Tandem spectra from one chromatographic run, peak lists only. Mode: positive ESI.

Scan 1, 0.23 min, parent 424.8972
381.028:999 96.922:274 191.042:203 232.899:191 226.952:189 199.992:163 112.897:161 220.934:159 352.903:103 288.933:99 391.001:99 182.938:83 158.968:79 236.871:79 246.865:79 323.025:73 337.034:72 379.001:72 160.989:70 306.827:70 380.333:67 218.918:66 237.966:64 220.056:62 236.958:62 285.036:60 269.049:56 310.847:56 273.027:54 286.840:52 304.878:52 180.909:50 381.277:50 134.017:44 216.922:42 380.974:42

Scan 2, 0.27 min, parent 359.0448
359.043:999 269.050:261 204.023:78 301.039:71 255.033:71 199.991:63 226.009:40 315.060:37 341.032:34 287.067:32 257.048:30 180.906:19 180.975:19 271.070:17 241.013:17 253.059:16 264.035:16 302.204:15 238.976:15 302.043:15 186.978:14 188.855:14 138.054:14 207.076:13 297.041:13 135.003:13 247.094:13 299.023:13 220.967:13 244.020:13 191.042:11 310.080:11 342.031:11 178.041:10 200.076:10 201.090:10

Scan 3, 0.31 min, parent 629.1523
337.063:999 338.066:122 315.081:120 629.153:83 204.025:25 339.069:23 203.078:14 247.069:12 279.056:11

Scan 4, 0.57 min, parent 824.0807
644.015:999 203.053:481 315.080:200 291.006:168 645.031:147 253.064:117 661.825:105 746.025:96 763.985:78 654.151:75 735.004:69 733.983:57 671.817:54 692.916:51 359.045:48 518.761:48

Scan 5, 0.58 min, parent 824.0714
644.007:999 203.053:837 315.085:281 645.015:171 135.010:134 715.817:128 136.047:125 615.970:122 204.026:119 596.898:119 730.947:110 727.074:107 642.908:104 663.944:98 701.860:92 711.073:89 529.047:86 533.137:86 175.055:79 644.965:79 717.811:76 313.973:70 650.091:70 689.037:70 315.992:67 801.539:67 661.822:61 695.093:61 720.990:61 601.008:58 656.833:55 724.741:55 314.716:52 606.101:52 774.895:52

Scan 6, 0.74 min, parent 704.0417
644.011:999 646.036:115 643.953:103 645.024:80 210.049:78 262.890:74 135.004:72 644.980:72 643.699:68 685.945:58 513.863:56 226.947:55 84.079:53 624.641:53 451.690:49 500.781:47 682.941:47 316.071:37 638.684:37 701.868:35 643.821:33 645.984:33

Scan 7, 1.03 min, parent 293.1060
160.061:999 132.070:293 163.033:104 176.972:80 247.098:67 247.170:53

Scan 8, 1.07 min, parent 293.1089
160.062:999 132.065:548 252.978:146 131.942:94 266.951:82 160.168:58 272.945:58 160.139:52 172.979:52

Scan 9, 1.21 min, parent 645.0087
645.017:999 282.948:285 206.974:278 136.005:233 494.931:233 642.971:218 584.724:210 634.330:203 610.841:195 523.013:150 490.962:120

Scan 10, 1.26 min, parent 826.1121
622.031:999 644.012:608 188.070:433 203.055:221 623.009:192 645.009:160 188.045:150 691.790:150 205.098:140 442.781:140 699.704:117 702.150:117 640.810:114 767.464:111 512.950:104 206.105:101 189.066:98 644.693:98 146.056:94 679.815:94 739.046:94 265.061:81 455.976:78 656.896:75 565.843:65 645.775:62 730.919:62

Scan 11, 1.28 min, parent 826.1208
622.028:999 644.008:720 205.101:509 203.053:259 623.033:220 188.067:187 645.022:90 160.088:88 210.077:88 487.032:83 643.738:70 624.024:68 645.462:64 146.058:59 602.956:57 540.000:55 625.864:55 780.513:55 540.760:50 317.046:48 686.678:44 76.904:42 249.054:40 621.964:37 691.916:37 762.744:37 705.988:35

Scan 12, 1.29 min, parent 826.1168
622.034:999 644.011:655 205.097:511 188.069:397 812.396:194 620.977:116 623.026:116 203.057:110 645.014:94 710.097:94 558.021:80 616.004:75 722.407:71 742.697:71 767.012:71 527.052:68 196.068:66 568.852:59 541.961:52 624.022:50 621.823:48 586.733:43 777.803:43 204.051:41 603.017:41 621.627:39 622.149:39 627.547:36

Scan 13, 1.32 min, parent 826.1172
622.032:999 205.099:300 644.012:280 623.032:243 624.032:94 540.010:75 622.161:70 679.013:62 117.070:54 694.807:50 715.476:50 739.907:42 767.854:42 389.811:40 762.818:38 359.037:37 605.898:37 675.038:37 188.068:35 683.754:35 469.114:33 775.999:33 250.066:32 620.294:32 689.948:32 713.972:32 608.814:30 622.112:28 738.079:28 622.984:27 760.008:27

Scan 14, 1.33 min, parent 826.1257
622.028:999 644.013:381 205.102:333 188.075:164 203.053:160 621.971:130 206.105:83 623.036:76 207.099:52 316.944:45 642.841:42 735.807:42 540.007:40 626.780:40 805.861:38 135.002:37 457.977:37 721.076:34 249.062:30 373.974:30 590.916:30 619.966:30 622.880:29 766.178:29 630.407:28 606.571:27 729.017:27 799.124:27 622.088:25 624.020:25 455.995:24 581.929:23 651.889:23 758.149:23 204.053:21 705.976:21

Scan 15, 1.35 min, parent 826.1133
622.029:999 644.005:231 205.101:202 623.034:179 188.070:104 203.055:99 619.373:45 663.023:43 206.101:42 645.022:41 189.073:40 540.008:39 744.893:37 132.082:33 614.938:32 632.445:32 742.871:31 190.078:30 735.592:30 620.877:26 704.036:26 729.839:26 731.743:26 758.891:26 643.949:25 687.661:25 584.847:24 413.978:23 581.788:23 269.943:21 498.900:21 625.025:20 781.822:20 621.602:20 644.972:20 622.723:19

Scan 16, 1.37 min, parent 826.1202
622.029:999 205.097:459 188.072:399 644.019:267 206.104:119 623.043:108 607.327:74 621.943:70 203.057:64 540.015:55 541.003:55 731.967:55 415.981:52 388.982:46 604.045:43 207.006:42 457.979:41 823.927:39 426.128:38 756.538:38 321.135:36 347.671:36 685.952:36 644.887:34 723.404:34 647.072:28 519.028:24 192.888:22 645.016:22

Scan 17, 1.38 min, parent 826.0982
622.030:999 644.010:285 203.052:183 623.029:127 205.100:116 206.101:62 645.009:57 330.996:56 659.812:52 626.499:44 188.072:43 457.980:42 534.651:39 189.078:37 561.375:37 539.992:36 244.074:35 384.975:34 143.059:33 734.764:33 733.537:32 331.954:31 393.971:31 413.983:31 432.785:30 249.061:29 227.076:28 269.933:28 571.629:28 621.936:28 222.066:27 346.998:26 655.985:26 643.828:22 800.686:21 477.996:20

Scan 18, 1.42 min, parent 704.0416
644.013:999 645.018:288 643.935:101 623.052:60 86.103:55 646.008:47 523.092:46 541.841:44 680.478:43 569.284:41 701.912:40 676.961:35 630.825:34 311.022:31 659.901:31 605.029:29

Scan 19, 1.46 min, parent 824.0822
644.012:999 203.053:514 622.032:500 205.098:384 734.447:119 398.001:110 574.716:104 189.080:98 188.043:95 644.111:92 646.018:92 643.884:89 199.062:83 205.049:83 455.976:83 512.944:83 203.030:77 469.965:74 713.054:74 472.946:71 530.846:71 540.015:71 621.904:71 645.009:71 664.862:68 605.999:65 644.837:65 247.934:62 648.678:62 576.884:59 573.064:54 751.057:51

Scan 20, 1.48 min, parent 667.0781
622.027:999 623.027:216 623.066:136 560.207:78 558.000:74 203.055:68 477.998:68 548.840:68 516.886:61 167.938:59 550.897:57 572.946:55 226.913:53 526.834:51 455.995:45 554.781:45 475.999:44 289.949:36 331.950:36 624.037:36 485.793:32

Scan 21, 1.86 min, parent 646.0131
644.012:999 646.006:106 286.988:39 348.987:31 454.862:25 606.686:25 642.029:25 643.829:25 286.945:20

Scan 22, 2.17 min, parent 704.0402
644.011:999 645.018:168 634.731:129 126.029:95 482.751:85 542.872:77 80.947:75 256.930:75 472.761:70 268.152:62 370.938:59 646.002:54 520.950:52 550.904:52 642.966:46 401.968:41

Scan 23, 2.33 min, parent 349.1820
349.183:999 219.081:103 161.132:100 290.129:92 320.982:76 268.095:74 308.034:74 138.907:66 334.919:58 271.942:55 294.846:50

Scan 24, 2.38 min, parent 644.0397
226.125:999 414.794:999 256.960:969 388.770:938 385.140:787 488.843:787 341.009:726 561.860:696 640.275:696 432.759:666 480.102:636 583.297:605 553.281:575 592.743:575 336.945:545 451.835:545 622.038:545

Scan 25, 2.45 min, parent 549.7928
549.785:999 365.987:140 166.058:137 460.437:133 491.956:133 306.118:120 314.223:117 324.149:113 361.026:110 401.287:107 539.036:107 380.922:103 368.025:100 548.080:100 296.994:97 304.901:80 314.992:80 342.957:80 398.868:80 491.243:80 538.278:77 242.108:60 494.007:60 309.226:57 422.937:57 216.097:53

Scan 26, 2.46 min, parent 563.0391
293.016:999 296.020:128 295.004:107 345.019:102 294.018:75 448.514:67 416.885:65 381.227:63 175.037:54 441.058:54 515.909:53 504.936:51 298.135:49 384.953:47 523.957:46 396.963:44 504.153:42 292.958:37 555.229:33 506.852:30

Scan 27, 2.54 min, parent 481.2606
481.261:999 378.918:191 284.934:177 327.236:153 324.214:149 465.227:142 370.945:128 414.964:125 325.967:118 338.979:111 87.046:104 434.232:90 468.937:90 130.062:87 363.003:66 195.828:59

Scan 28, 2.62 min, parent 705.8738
644.018:999 645.010:109 615.882:102 531.008:100 226.156:91 566.975:91 644.153:91 233.986:82 598.718:79 169.132:77 491.276:77 328.157:75 254.160:72 213.157:70 386.991:70 520.305:70 372.982:68 514.798:65 704.345:65 580.849:63 396.261:61 575.858:61 466.291:58 596.856:58 227.915:56 204.089:54 646.028:54 475.888:51 693.339:51 173.136:49 408.834:49 535.974:47 644.857:47 632.882:44 702.217:44

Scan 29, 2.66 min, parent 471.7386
86.096:999 132.103:435 296.152:266 324.148:211 159.092:147 316.129:138 397.184:136 406.700:111 306.126:107 405.165:89 110.070:79 239.090:77 165.075:72 366.956:72 225.106:70 288.120:70 378.004:70 456.124:70 225.043:68 446.538:68 462.732:68 162.056:62 187.091:62 198.100:62 337.152:60 217.149:57 241.086:55 454.208:55 397.682:53 451.187:53 133.106:49 358.141:49 370.433:49 246.195:47

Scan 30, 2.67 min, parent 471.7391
86.096:999 132.103:764 245.186:187 280.096:138 296.151:138 349.661:124 397.191:117 227.141:92 406.684:90 195.092:86 330.169:83 341.151:81 307.137:77 197.018:74 462.720:74 306.123:72 386.973:70 454.190:70 198.116:63 297.169:63 211.090:61 324.152:61 332.197:61 128.115:59 158.948:56 192.011:56 199.183:56 316.001:56 290.966:54 338.186:54 400.887:54 453.176:54 333.225:47 367.007:47

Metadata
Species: Homo sapiens
Acquired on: maXis
Preparation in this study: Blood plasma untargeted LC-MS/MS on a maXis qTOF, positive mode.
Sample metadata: method: LC-MS/MS positive mode maXis; treatment: probe drugs (omeprazole, dextromethorphan, caffeine, midazolam); clinical group: before antibiotics; material: blood plasma; time: 030 min after dosing
Title: INN - Drug Metabolism Blood
MassIVE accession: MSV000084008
